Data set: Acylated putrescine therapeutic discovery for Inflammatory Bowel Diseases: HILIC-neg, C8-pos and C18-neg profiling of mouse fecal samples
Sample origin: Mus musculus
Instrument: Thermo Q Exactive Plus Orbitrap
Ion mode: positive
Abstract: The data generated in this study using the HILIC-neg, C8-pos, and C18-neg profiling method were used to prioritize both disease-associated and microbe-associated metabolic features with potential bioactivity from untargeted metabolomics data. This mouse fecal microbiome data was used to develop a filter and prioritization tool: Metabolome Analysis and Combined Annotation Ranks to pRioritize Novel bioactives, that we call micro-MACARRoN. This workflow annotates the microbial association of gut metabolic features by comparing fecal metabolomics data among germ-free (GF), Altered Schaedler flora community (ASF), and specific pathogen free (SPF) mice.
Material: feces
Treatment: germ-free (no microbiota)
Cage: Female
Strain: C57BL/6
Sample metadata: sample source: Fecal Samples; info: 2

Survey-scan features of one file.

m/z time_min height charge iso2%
761.510 4.96 5.9e5 - -
483.408 4.96 5.2e5 - -
527.434 4.96 5.2e5 - -
1096.836 4.96 4.7e5 - -
403.304 4.96 4.3e5 - -
297.242 4.96 4.1e5 - -
508.227 4.96 3.5e5 - -
329.247 4.96 3.3e5 - -
257.211 4.96 3.1e5 - -
356.264 4.96 1.2e6 - -
269.211 4.96 7.4e5 - -
231.159 4.96 6.2e5 - -
221.189 4.96 5.4e5 - -
782.572 4.96 4.4e5 - -
651.465 4.96 4.0e5 - -
283.226 4.96 3.8e5 - -
227.164 4.96 3.1e5 - -
755.502 4.96 1.1e6 1 -
245.758 4.96 1.1e6 - -
283.262 4.96 8.8e5 - -
807.528 4.96 8.0e5 1 -
243.159 4.97 1.1e6 - -
644.959 4.97 8.5e5 2 -
313.237 4.97 5.8e5 - -
596.415 4.97 4.9e5 - -
394.243 4.97 1.2e6 - -
794.515 4.97 1.1e6 - -
247.241 4.97 1.1e6 - -
273.206 4.97 9.5e5 - -
285.205 4.97 9.5e5 - -
259.190 4.97 8.7e5 - -
688.483 4.97 7.7e5 2 -
356.316 4.97 5.2e5 - -
667.473 4.97 4.7e5 - -
440.239 4.98 7.7e5 - -
741.497 4.98 7.6e5 2 -
499.305 4.98 7.6e5 - -
710.496 4.98 5.0e5 - -
353.324 4.98 3.9e5 - -
622.444 4.98 1.6e6 2 -
